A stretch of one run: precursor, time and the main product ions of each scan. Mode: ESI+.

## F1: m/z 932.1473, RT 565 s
- 115.0767 | 29
- 158.9633 | 39
- 184.8888 | 27
- 226.9505 | 70
- 524.8210 | 23
- 621.4254 | 22
- 679.4626 | 25
- 835.5798 | 21
- 901.6071 | 27
- 902.6238 | 511
- 903.1247 | 447
- 903.6323 | 197
- 904.1301 | 63
- 928.0919 | 22
- 929.1597 | 38
- 929.6104 | 26
- 929.6616 | 29
- 930.1549 | 28
- 930.6329 | 317
- 932.1459 | 1000

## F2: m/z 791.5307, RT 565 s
- 90.9778 | 30
- 157.1195 | 28
- 158.9633 | 37
- 216.9188 | 38
- 226.9506 | 121
- 293.2067 | 30
- 488.8801 | 23
- 490.8687 | 24
- 718.4773 | 23
- 739.5184 | 42
- 740.0045 | 49
- 747.4966 | 27
- 748.4973 | 42
- 756.9848 | 23
- 764.2081 | 30
- 764.5367 | 113
- 764.8616 | 203
- 765.1909 | 177
- 765.5441 | 54
- 765.8779 | 31
- 768.5427 | 62
- 769.0278 | 80
- 787.5338 | 30
- 789.0673 | 43
- 789.4899 | 25
- 789.5587 | 59
- 789.7834 | 30
- 791.5313 | 1000

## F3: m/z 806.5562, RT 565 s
- 158.9681 | 44
- 200.9530 | 53
- 226.9506 | 364
- 362.9202 | 29
- 400.1468 | 30
- 430.9061 | 47
- 498.9048 | 106
- 635.8674 | 37
- 764.1776 | 56
- 764.5421 | 92
- 765.2189 | 29
- 778.5630 | 27
- 782.8699 | 98
- 783.1222 | 27
- 783.5328 | 56
- 783.8574 | 59
- 784.2072 | 28
- 784.2622 | 33
- 784.5383 | 51
- 784.8408 | 35
- 786.0383 | 29
- 786.1099 | 31
- 788.0294 | 29
- 802.5290 | 48
- 803.2095 | 65
- 804.0510 | 57
- 804.5895 | 66
- 806.5593 | 1000

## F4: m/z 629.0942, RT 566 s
- 81.0316 | 16
- 99.0795 | 14
- 115.0759 | 10
- 117.0880 | 15
- 158.9610 | 24
- 186.1205 | 16
- 226.9503 | 59
- 227.9590 | 12
- 247.8322 | 12
- 248.1649 | 10
- 271.1516 | 13
- 305.8580 | 10
- 306.2088 | 24
- 313.1977 | 12
- 438.2806 | 12
- 609.4132 | 89
- 609.7499 | 73
- 610.0831 | 33
- 610.4131 | 19
- 623.7383 | 10
- 625.3990 | 11
- 626.4119 | 9
- 626.4623 | 10
- 627.2368 | 11
- 627.4139 | 32
- 629.0945 | 1000

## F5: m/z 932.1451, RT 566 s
- 99.0811 | 15
- 117.0932 | 19
- 158.9631 | 21
- 226.9495 | 93
- 362.9227 | 15
- 422.8852 | 17
- 488.8630 | 11
- 621.4166 | 11
- 624.8394 | 10
- 630.9401 | 12
- 679.4551 | 15
- 845.5331 | 11
- 901.5916 | 12
- 902.1116 | 46
- 902.6205 | 188
- 903.1273 | 141
- 903.6292 | 59
- 904.1375 | 53
- 913.6182 | 12
- 928.1285 | 13
- 929.1700 | 77
- 929.6660 | 66
- 930.0614 | 11
- 930.1285 | 28
- 930.4710 | 14
- 930.5574 | 12
- 930.6366 | 185
- 932.1482 | 1000

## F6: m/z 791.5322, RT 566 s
- 99.0819 | 35
- 157.1204 | 35
- 158.9613 | 74
- 213.1039 | 35
- 215.1627 | 31
- 218.9135 | 45
- 224.2456 | 37
- 226.9491 | 148
- 243.9354 | 34
- 284.8156 | 39
- 740.5225 | 32
- 747.4832 | 61
- 764.2006 | 44
- 764.5221 | 73
- 764.8589 | 302
- 765.1882 | 212
- 765.5232 | 91
- 765.8629 | 48
- 768.5297 | 86
- 769.0250 | 79
- 769.5193 | 37
- 787.5532 | 47
- 788.1888 | 36
- 788.5276 | 69
- 789.0597 | 59
- 789.5052 | 41
- 789.5525 | 43
- 791.5338 | 1000

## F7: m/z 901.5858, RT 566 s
- 87.0451 | 258
- 158.9647 | 303
- 226.9492 | 1000
- 322.2231 | 183
- 389.2520 | 297
- 430.9101 | 249
- 447.2938 | 309
- 498.9039 | 261
- 503.3184 | 219
- 562.3683 | 210
- 563.3765 | 354
- 564.3856 | 342
- 566.8857 | 210
- 619.4022 | 237
- 621.4068 | 204
- 679.4602 | 294
- 737.4968 | 330
- 872.5855 | 210
- 873.0645 | 231
- 878.5885 | 793
- 879.0982 | 846
- 879.5887 | 357
- 880.0946 | 207
- 897.5574 | 243
- 899.1270 | 426
- 899.2657 | 387
- 899.6181 | 417
- 899.9427 | 255

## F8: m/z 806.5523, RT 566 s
- 90.9763 | 45
- 158.9627 | 76
- 226.9493 | 246
- 243.9539 | 40
- 268.9658 | 40
- 336.8477 | 33
- 362.9237 | 43
- 430.9150 | 95
- 498.9015 | 110
- 599.7725 | 35
- 720.5419 | 35
- 763.6296 | 35
- 764.1949 | 72
- 764.5339 | 95
- 764.8498 | 51
- 765.1995 | 51
- 765.5298 | 34
- 782.8277 | 45
- 783.1927 | 58
- 783.5305 | 94
- 783.8647 | 128
- 785.5260 | 55
- 802.8743 | 111
- 803.0309 | 35
- 803.5964 | 36
- 804.0735 | 39
- 804.5750 | 95
- 806.5587 | 1000

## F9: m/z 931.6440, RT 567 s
- 158.9619 | 7
- 175.1288 | 7
- 226.9492 | 37
- 313.2001 | 6
- 331.2086 | 9
- 371.2441 | 7
- 387.2289 | 8
- 388.2407 | 6
- 389.2542 | 7
- 430.9260 | 8
- 621.4231 | 8
- 624.8519 | 7
- 679.4527 | 12
- 737.5030 | 10
- 878.5997 | 6
- 901.6017 | 23
- 902.1107 | 19
- 902.6165 | 73
- 903.1262 | 54
- 903.6356 | 25
- 921.6545 | 7
- 928.1531 | 16
- 928.6096 | 6
- 928.6790 | 18
- 929.1691 | 42
- 929.5984 | 11
- 929.6688 | 48
- 931.6456 | 1000

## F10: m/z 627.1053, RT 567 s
- 158.9645 | 237
- 175.1360 | 292
- 226.9490 | 1000
- 267.1785 | 360
- 271.1534 | 257
- 305.8766 | 305
- 352.7998 | 169
- 352.8970 | 175
- 387.2307 | 464
- 409.2676 | 237
- 420.8828 | 179
- 438.2921 | 208
- 447.2890 | 438
- 505.3349 | 322
- 582.0899 | 208
- 609.4232 | 175
- 621.4310 | 172
- 622.4188 | 224
- 624.0876 | 273
- 624.6489 | 214
- 625.3900 | 198
- 625.4177 | 221
- 627.1061 | 227

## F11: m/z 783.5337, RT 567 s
- 81.0286 | 39
- 87.0435 | 39
- 157.1210 | 41
- 226.9503 | 117
- 325.2198 | 57
- 362.9141 | 47
- 410.8593 | 38
- 438.7989 | 40
- 447.9005 | 52
- 705.4617 | 36
- 752.8400 | 37
- 763.5089 | 42
- 763.9722 | 35
- 764.1887 | 515
- 764.4254 | 36
- 764.5284 | 389
- 764.6180 | 44
- 764.8596 | 327
- 764.9742 | 44
- 765.1937 | 112
- 765.5134 | 64
- 768.7028 | 47
- 779.5154 | 49
- 779.7020 | 47
- 780.5307 | 62
- 781.8753 | 132
- 783.5344 | 1000

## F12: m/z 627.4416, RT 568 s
- 90.9770 | 746
- 99.0815 | 491
- 117.0900 | 599
- 158.9659 | 1000
- 226.9537 | 796
- 247.8304 | 650
- 267.1792 | 458
- 273.1786 | 525
- 286.8580 | 503
- 302.2140 | 463
- 325.2188 | 469
- 389.2524 | 802
- 429.2849 | 463
- 447.2969 | 429
- 467.3103 | 475
- 609.4171 | 429

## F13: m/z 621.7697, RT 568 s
- 99.0796 | 201
- 117.0918 | 241
- 185.1185 | 121
- 186.1222 | 102
- 215.1442 | 169
- 216.9210 | 178
- 226.9534 | 163
- 248.1655 | 121
- 286.8586 | 272
- 305.8668 | 159
- 313.1927 | 102
- 340.3526 | 109
- 351.2292 | 128
- 352.7907 | 107
- 387.2277 | 117
- 389.2465 | 117
- 409.2668 | 203
- 447.2939 | 109
- 496.3326 | 207
- 554.3639 | 107
- 561.3654 | 109
- 618.3999 | 230
- 618.7464 | 1000
- 619.0786 | 728
- 619.3701 | 908
- 619.4086 | 917
- 619.5091 | 103
- 619.7497 | 427

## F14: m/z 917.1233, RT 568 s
- 87.0445 | 53
- 115.0748 | 37
- 117.0907 | 85
- 175.1308 | 34
- 184.8858 | 37
- 186.1206 | 87
- 215.1552 | 33
- 226.9505 | 142
- 233.1684 | 40
- 244.1633 | 43
- 311.1097 | 33
- 320.8709 | 43
- 424.8148 | 37
- 429.2835 | 38
- 505.3347 | 58
- 563.3743 | 39
- 565.9601 | 32
- 624.6786 | 39
- 679.4510 | 52
- 865.0984 | 34
- 865.5852 | 48
- 893.6224 | 95
- 913.7002 | 43
- 913.9499 | 55
- 914.1470 | 48
- 914.6230 | 54
- 915.6113 | 259
- 917.1235 | 1000

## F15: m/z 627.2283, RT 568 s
- 81.0471 | 421
- 99.0990 | 255
- 117.1120 | 382
- 158.9936 | 270
- 186.1597 | 567
- 226.9934 | 1000
- 228.8620 | 236
- 233.2218 | 316
- 247.8762 | 654
- 267.2295 | 367
- 305.9316 | 484
- 325.2813 | 426
- 329.2554 | 275
- 331.2682 | 246
- 380.3181 | 238
- 389.3255 | 367
- 409.3477 | 438
- 447.3767 | 358
- 505.4274 | 533
- 563.4861 | 365
- 621.5346 | 499
- 625.5150 | 307
- 627.2225 | 385

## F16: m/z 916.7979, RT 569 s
- 81.0456 | 28
- 101.1134 | 31
- 157.1518 | 40
- 158.9915 | 83
- 186.1585 | 71
- 226.9936 | 119
- 243.9876 | 27
- 244.2108 | 33
- 302.2637 | 32
- 331.2703 | 32
- 389.3228 | 53
- 447.3808 | 41
- 563.4830 | 34
- 566.0651 | 33
- 622.5573 | 33
- 737.6424 | 54
- 795.6947 | 30
- 858.9060 | 33
- 864.7726 | 34
- 873.2661 | 31
- 893.7832 | 52
- 894.2818 | 80
- 894.7932 | 48
- 912.7851 | 36
- 914.3174 | 82
- 914.4160 | 29
- 914.8208 | 69
- 916.7961 | 1000

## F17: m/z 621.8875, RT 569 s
- 81.0470 | 179
- 157.1329 | 93
- 158.9955 | 167
- 175.1662 | 96
- 233.2190 | 94
- 244.2093 | 107
- 247.8759 | 123
- 248.2101 | 84
- 267.2284 | 235
- 302.2706 | 121
- 322.2688 | 75
- 331.2699 | 75
- 380.3220 | 78
- 389.3206 | 138
- 409.3347 | 76
- 437.3677 | 82
- 445.3714 | 97
- 447.3773 | 80
- 467.3952 | 113
- 505.4297 | 103
- 506.4403 | 93
- 618.5272 | 156
- 618.8633 | 1000
- 619.1973 | 821
- 619.5299 | 823
- 619.7128 | 86
- 619.8727 | 147
- 620.1954 | 107

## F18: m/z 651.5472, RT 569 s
- 82.9586 | 44
- 158.9971 | 47
- 216.9622 | 94
- 226.9936 | 95
- 243.9932 | 41
- 273.2158 | 51
- 337.1685 | 571
- 338.1721 | 169
- 340.1778 | 56
- 628.2032 | 195
- 628.5386 | 147
- 628.8239 | 46
- 628.8800 | 944
- 629.2162 | 1000
- 629.5565 | 451
- 629.8877 | 118
- 647.5820 | 40
- 648.5238 | 44
- 648.5584 | 114
- 649.5767 | 51
- 649.6257 | 42

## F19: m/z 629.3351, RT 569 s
- 81.0625 | 7
- 117.1358 | 11
- 175.2002 | 7
- 186.1944 | 6
- 215.2269 | 6
- 227.0366 | 10
- 247.9211 | 6
- 302.3235 | 6
- 305.9891 | 7
- 331.3361 | 5
- 389.4047 | 8
- 447.4672 | 7
- 563.5911 | 8
- 621.6613 | 9
- 627.3500 | 6
- 627.6658 | 5
- 629.3353 | 1000

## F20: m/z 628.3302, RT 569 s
- 117.1340 | 44
- 159.0242 | 35
- 186.1942 | 45
- 215.2277 | 48
- 227.0357 | 83
- 233.2632 | 58
- 267.2780 | 109
- 305.9897 | 53
- 313.3206 | 38
- 329.3235 | 56
- 364.0526 | 35
- 371.3873 | 31
- 387.3837 | 41
- 389.3977 | 62
- 409.4289 | 55
- 445.4445 | 38
- 447.4514 | 31
- 505.5284 | 76
- 561.5775 | 29
- 563.5889 | 53
- 621.6558 | 96
- 628.3292 | 1000

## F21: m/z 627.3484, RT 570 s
- 81.0619 | 325
- 117.1363 | 466
- 175.1989 | 336
- 186.1957 | 547
- 215.2282 | 366
- 227.0369 | 813
- 244.2556 | 390
- 247.9257 | 805
- 248.2624 | 469
- 267.2810 | 1000
- 305.9877 | 390
- 329.3181 | 385
- 331.3368 | 347
- 344.6974 | 360
- 387.3887 | 360
- 389.3985 | 496
- 438.4550 | 450
- 445.4505 | 325
- 447.4665 | 832
- 467.4880 | 485
- 503.5107 | 461
- 505.5316 | 474
- 563.5928 | 786
- 621.6594 | 404
- 627.3512 | 423

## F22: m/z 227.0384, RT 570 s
- 91.0110 | 1000
- 159.0224 | 224

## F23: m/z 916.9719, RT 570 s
- 99.1171 | 40
- 101.1360 | 28
- 115.1191 | 31
- 117.1348 | 73
- 159.0167 | 21
- 215.2289 | 52
- 227.0356 | 41
- 233.2605 | 24
- 244.2557 | 25
- 273.2894 | 114
- 302.3189 | 34
- 331.3458 | 36
- 389.3976 | 38
- 418.4552 | 35
- 447.4648 | 32
- 679.7177 | 55
- 680.7334 | 25
- 737.7870 | 30
- 795.8484 | 37
- 853.9120 | 28
- 854.9271 | 21
- 864.9315 | 25
- 893.9575 | 65
- 894.4584 | 77
- 911.9581 | 22
- 914.4948 | 79
- 914.9920 | 78
- 916.9707 | 1000

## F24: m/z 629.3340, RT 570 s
- 81.0611 | 5
- 99.1173 | 5
- 117.1350 | 6
- 186.1949 | 10
- 215.2249 | 7
- 227.0390 | 7
- 244.2587 | 5
- 247.9232 | 14
- 267.2794 | 8
- 305.9889 | 6
- 409.4221 | 7
- 447.4629 | 8
- 505.5267 | 7
- 563.5893 | 7
- 621.6556 | 8
- 627.3419 | 6
- 627.6768 | 6
- 629.3345 | 1000

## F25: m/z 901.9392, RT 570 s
- 87.0787 | 12
- 159.0243 | 14
- 203.2036 | 24
- 217.0053 | 11
- 227.0372 | 79
- 295.0442 | 13
- 363.0625 | 17
- 431.0786 | 27
- 567.1065 | 14
- 588.7792 | 12
- 589.5724 | 11
- 823.8741 | 11
- 849.9092 | 19
- 850.3987 | 21
- 850.9022 | 12
- 851.4077 | 13
- 855.9187 | 13
- 872.9004 | 16
- 878.9279 | 89
- 879.4419 | 78
- 879.9409 | 37
- 880.4314 | 25
- 899.2972 | 24
- 899.4634 | 106
- 899.6340 | 21
- 899.9648 | 93
- 900.2895 | 18
- 901.9403 | 1000

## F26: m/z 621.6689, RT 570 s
- 81.0622 | 160
- 117.1357 | 137
- 175.2000 | 97
- 186.1914 | 104
- 215.2258 | 105
- 244.2605 | 155
- 247.9222 | 138
- 248.2597 | 120
- 267.2773 | 87
- 273.2926 | 89
- 302.3238 | 89
- 305.9863 | 78
- 342.3539 | 106
- 351.3608 | 83
- 380.3904 | 110
- 389.3995 | 183
- 409.4244 | 206
- 409.9255 | 87
- 438.4563 | 96
- 447.4618 | 105
- 467.4857 | 120
- 496.5208 | 130
- 525.5505 | 138
- 618.6431 | 164
- 618.9835 | 979
- 619.3161 | 1000
- 619.6491 | 732
- 619.9830 | 238

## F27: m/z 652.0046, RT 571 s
- 337.2315 | 233
- 628.3268 | 77
- 628.6622 | 45
- 628.9984 | 856
- 629.3337 | 1000
- 629.6693 | 457
- 630.0057 | 177
- 630.3378 | 104
- 648.6889 | 63

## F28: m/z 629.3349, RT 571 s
- 117.1361 | 7
- 186.1950 | 6
- 227.0373 | 6
- 247.9218 | 9
- 267.2778 | 7
- 389.3974 | 8
- 438.4584 | 5
- 447.4655 | 10
- 505.5279 | 6
- 621.6563 | 12
- 627.3452 | 6
- 629.3346 | 1000

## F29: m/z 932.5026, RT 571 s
- 505.5239 | 6
- 563.5845 | 7
- 621.6536 | 8
- 679.7234 | 9
- 737.7844 | 9
- 795.8378 | 6
- 901.9460 | 10
- 902.4395 | 9
- 902.9538 | 6
- 929.5190 | 26
- 930.0284 | 35
- 930.5257 | 28
- 930.9926 | 77
- 932.5029 | 1000

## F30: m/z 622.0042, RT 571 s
- 81.0626 | 161
- 117.1335 | 136
- 175.1989 | 112
- 186.1926 | 96
- 215.2297 | 83
- 217.0037 | 86
- 247.9240 | 186
- 267.2789 | 122
- 302.3240 | 93
- 313.3175 | 137
- 331.3395 | 86
- 380.3905 | 113
- 380.8918 | 86
- 389.3944 | 100
- 409.4241 | 117
- 438.4514 | 77
- 447.4586 | 153
- 466.4744 | 77
- 467.4893 | 151
- 467.9841 | 116
- 505.5252 | 120
- 525.5504 | 89
- 554.5872 | 101
- 563.5900 | 100
- 618.9796 | 1000
- 619.3158 | 888
- 619.6490 | 520
- 619.9893 | 222

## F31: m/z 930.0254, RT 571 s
- 117.1355 | 211
- 227.0369 | 160
- 255.2539 | 119
- 313.3111 | 88
- 331.3391 | 97
- 389.3983 | 90
- 447.4665 | 168
- 503.5120 | 119
- 505.5256 | 239
- 506.5296 | 100
- 561.5687 | 117
- 563.5872 | 243
- 621.6567 | 271
- 622.6642 | 100
- 679.7224 | 257
- 735.7620 | 110
- 737.7811 | 243
- 738.7905 | 99
- 793.8198 | 103
- 795.8531 | 187
- 796.8419 | 88
- 853.9059 | 196
- 854.9314 | 115
- 901.9436 | 115
- 902.4365 | 96
- 911.9710 | 137
- 928.5082 | 99
- 930.0258 | 1000

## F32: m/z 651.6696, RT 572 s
- 337.2321 | 220
- 338.2351 | 91
- 628.6615 | 97
- 629.0003 | 875
- 629.3350 | 1000
- 629.6699 | 755
- 630.0068 | 207
- 630.3372 | 87
- 648.6867 | 65

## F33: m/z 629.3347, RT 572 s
- 186.1939 | 8
- 247.9229 | 9
- 267.2797 | 5
- 389.3995 | 6
- 447.4640 | 7
- 505.5286 | 5
- 621.6586 | 8
- 629.3355 | 1000

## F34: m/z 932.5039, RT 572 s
- 505.5279 | 8
- 621.6514 | 6
- 737.7836 | 8
- 795.8554 | 7
- 901.9482 | 7
- 929.5209 | 24
- 930.0241 | 23
- 930.5289 | 21
- 930.9946 | 50
- 932.5037 | 1000

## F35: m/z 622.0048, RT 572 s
- 81.0621 | 141
- 117.1348 | 117
- 157.1599 | 71
- 175.1989 | 155
- 215.2273 | 124
- 227.0394 | 88
- 228.9043 | 77
- 233.2629 | 73
- 244.2574 | 171
- 247.9218 | 255
- 248.2575 | 78
- 267.2805 | 109
- 273.2934 | 111
- 302.3214 | 92
- 380.3875 | 183
- 389.3957 | 258
- 409.4216 | 149
- 438.4518 | 163
- 447.4640 | 240
- 467.4872 | 107
- 496.5236 | 113
- 505.5222 | 111
- 563.5863 | 102
- 618.9803 | 757
- 619.2557 | 84
- 619.3165 | 1000
- 619.6548 | 533
- 619.9849 | 323

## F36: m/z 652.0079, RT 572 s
- 337.2309 | 156
- 628.3271 | 42
- 628.6664 | 82
- 629.0016 | 1000
- 629.3355 | 948
- 629.6699 | 568
- 630.0057 | 272
- 630.3437 | 82
- 648.6871 | 41

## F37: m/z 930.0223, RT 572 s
- 117.1346 | 99
- 227.0350 | 178
- 244.2610 | 102
- 331.3397 | 130
- 389.4012 | 227
- 447.4660 | 274
- 503.5097 | 173
- 505.5294 | 390
- 563.5916 | 245
- 564.5944 | 121
- 621.6567 | 267
- 622.6574 | 188
- 677.7178 | 113
- 679.7204 | 372
- 680.7180 | 275
- 735.7700 | 102
- 737.7872 | 433
- 738.7912 | 270
- 795.8493 | 172
- 796.8489 | 163
- 853.9118 | 318
- 901.9381 | 115
- 909.9724 | 109
- 911.9714 | 168
- 912.9830 | 115
- 921.0032 | 149
- 928.4899 | 102
- 930.0272 | 1000

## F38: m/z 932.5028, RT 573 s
- 227.0370 | 6
- 563.5872 | 5
- 679.7194 | 6
- 737.7817 | 8
- 901.9380 | 6
- 929.5222 | 31
- 930.0227 | 30
- 930.5259 | 22
- 930.9943 | 43
- 932.5024 | 1000

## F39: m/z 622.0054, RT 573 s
- 81.0623 | 198
- 99.1194 | 268
- 117.1353 | 255
- 186.1944 | 215
- 206.2149 | 131
- 215.2300 | 136
- 228.9052 | 215
- 233.2681 | 177
- 244.2592 | 173
- 247.9241 | 242
- 267.2783 | 279
- 273.2938 | 184
- 351.3595 | 142
- 380.3878 | 326
- 389.3958 | 145
- 409.4247 | 394
- 438.4601 | 156
- 438.9595 | 155
- 447.4585 | 343
- 467.4863 | 151
- 496.5207 | 180
- 505.5277 | 226
- 506.5300 | 140
- 618.9801 | 997
- 619.3145 | 1000
- 619.6025 | 439
- 619.6525 | 963
- 619.9846 | 412

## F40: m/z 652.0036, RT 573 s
- 337.2317 | 160
- 628.6630 | 68
- 629.0012 | 1000
- 629.3362 | 790
- 629.6689 | 528
- 630.0013 | 275
- 630.3448 | 66
- 648.3470 | 46
- 648.6848 | 95
- 649.0284 | 49

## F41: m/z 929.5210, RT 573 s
- 99.1166 | 115
- 227.0383 | 217
- 331.3489 | 103
- 389.3972 | 195
- 445.4496 | 85
- 447.4610 | 233
- 503.5114 | 85
- 505.5280 | 276
- 561.5798 | 92
- 563.5881 | 267
- 564.5991 | 85
- 603.6351 | 89
- 619.6465 | 125
- 621.6548 | 306
- 622.6552 | 85
- 677.7014 | 110
- 679.7200 | 339
- 680.7111 | 119
- 737.7818 | 447
- 738.7847 | 154
- 795.8469 | 285
- 852.8954 | 103
- 853.9075 | 222
- 911.9748 | 187
- 912.9755 | 88
- 920.9980 | 79
- 929.5202 | 1000

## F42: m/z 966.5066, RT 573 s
- 227.0367 | 65
- 932.0001 | 1000
- 932.5006 | 955
- 933.0026 | 590
- 933.5033 | 177
- 934.0068 | 103

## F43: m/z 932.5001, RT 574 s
- 505.5306 | 6
- 679.7178 | 8
- 737.7797 | 6
- 795.8472 | 5
- 929.5187 | 33
- 930.0253 | 31
- 930.5213 | 23
- 930.9907 | 35
- 932.5010 | 1000

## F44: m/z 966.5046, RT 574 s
- 227.0388 | 54
- 931.4861 | 57
- 931.9990 | 1000
- 932.5032 | 834
- 933.0019 | 533
- 933.5103 | 259
- 934.0048 | 98
- 966.5051 | 49

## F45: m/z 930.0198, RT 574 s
- 227.0368 | 116
- 313.3154 | 112
- 389.4097 | 112
- 445.4436 | 134
- 447.4620 | 248
- 448.4661 | 87
- 503.5148 | 87
- 505.5233 | 165
- 563.5900 | 260
- 564.5878 | 101
- 621.6481 | 356
- 622.6521 | 115
- 677.7095 | 141
- 679.7224 | 339
- 680.7258 | 214
- 735.7567 | 80
- 737.7845 | 292
- 738.7833 | 123
- 777.8332 | 88
- 795.8476 | 252
- 853.9093 | 98
- 854.9127 | 155
- 901.9321 | 85
- 911.9759 | 135
- 920.9894 | 111
- 930.0247 | 1000

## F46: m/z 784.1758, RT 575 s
- 87.0756 | 47
- 159.0233 | 23
- 227.0376 | 53
- 244.0354 | 19
- 273.2960 | 33
- 364.0495 | 25
- 431.0741 | 22
- 612.6415 | 19
- 730.0888 | 20
- 737.7804 | 21
- 743.6075 | 21
- 753.1125 | 19
- 762.8247 | 27
- 764.4832 | 175
- 764.8164 | 118
- 765.1539 | 89
- 765.4897 | 29
- 768.1518 | 24
- 781.5063 | 27
- 781.8267 | 50
- 782.1764 | 79
- 782.3680 | 19
- 782.5140 | 63
- 784.1703 | 1000

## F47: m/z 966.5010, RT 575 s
- 227.0363 | 61
- 931.4998 | 48
- 931.9999 | 1000
- 932.5020 | 839
- 933.0036 | 503
- 933.5106 | 203
- 934.0064 | 64

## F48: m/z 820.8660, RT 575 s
- 91.0117 | 36
- 159.0243 | 78
- 217.0084 | 65
- 227.0355 | 152
- 239.0903 | 44
- 244.0343 | 47
- 291.3448 | 42
- 448.0747 | 37
- 449.0671 | 37
- 516.0976 | 47
- 629.0128 | 41
- 764.4979 | 84
- 764.8159 | 94
- 765.1517 | 111
- 765.4688 | 85
- 765.8057 | 53
- 768.8147 | 39
- 773.5077 | 36
- 785.8005 | 63
- 786.8593 | 50
- 797.8517 | 65
- 798.3503 | 78
- 811.6484 | 36
- 816.8699 | 65
- 817.8538 | 66
- 818.3754 | 53
- 818.8874 | 174
- 820.8672 | 1000

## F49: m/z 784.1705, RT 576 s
- 117.1364 | 14
- 159.0238 | 21
- 175.2005 | 14
- 227.0382 | 32
- 244.0315 | 13
- 273.2905 | 19
- 363.0555 | 14
- 383.7424 | 23
- 555.0939 | 17
- 584.1082 | 15
- 629.0049 | 13
- 738.8008 | 12
- 764.4874 | 35
- 764.8191 | 73
- 765.1544 | 36
- 765.4955 | 32
- 775.8463 | 12
- 780.8182 | 16
- 781.4975 | 20
- 781.8273 | 29
- 782.1872 | 47
- 782.2380 | 12
- 782.5154 | 62
- 784.1735 | 1000

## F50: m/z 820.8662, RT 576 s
- 159.0216 | 32
- 201.0260 | 32
- 227.0372 | 118
- 380.0580 | 36
- 431.0726 | 28
- 489.0550 | 25
- 516.1036 | 42
- 682.1590 | 25
- 764.4749 | 52
- 764.8124 | 64
- 765.1431 | 68
- 765.2100 | 32
- 765.4900 | 32
- 765.8114 | 45
- 768.8210 | 42
- 786.3055 | 41
- 787.2936 | 34
- 797.8732 | 89
- 798.3660 | 44
- 798.8617 | 39
- 816.8406 | 31
- 817.3616 | 36
- 817.5294 | 39
- 817.8812 | 33
- 818.3913 | 51
- 818.8907 | 100
- 819.3568 | 36
- 820.8658 | 1000

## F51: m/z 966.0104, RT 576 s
- 227.0358 | 83
- 930.9836 | 99
- 931.4695 | 96
- 931.8293 | 46
- 932.0020 | 893
- 932.5029 | 1000
- 933.0053 | 479
- 933.5074 | 206
- 934.0100 | 79
- 934.5159 | 43
- 961.5300 | 113
- 962.0382 | 110
- 962.5402 | 42
- 966.0114 | 53

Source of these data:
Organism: Homo sapiens
Instrument: maXis
Material: feces
Study: Danone fermentation study
Keywords: fecal, fermentation, fermented foods
MassIVE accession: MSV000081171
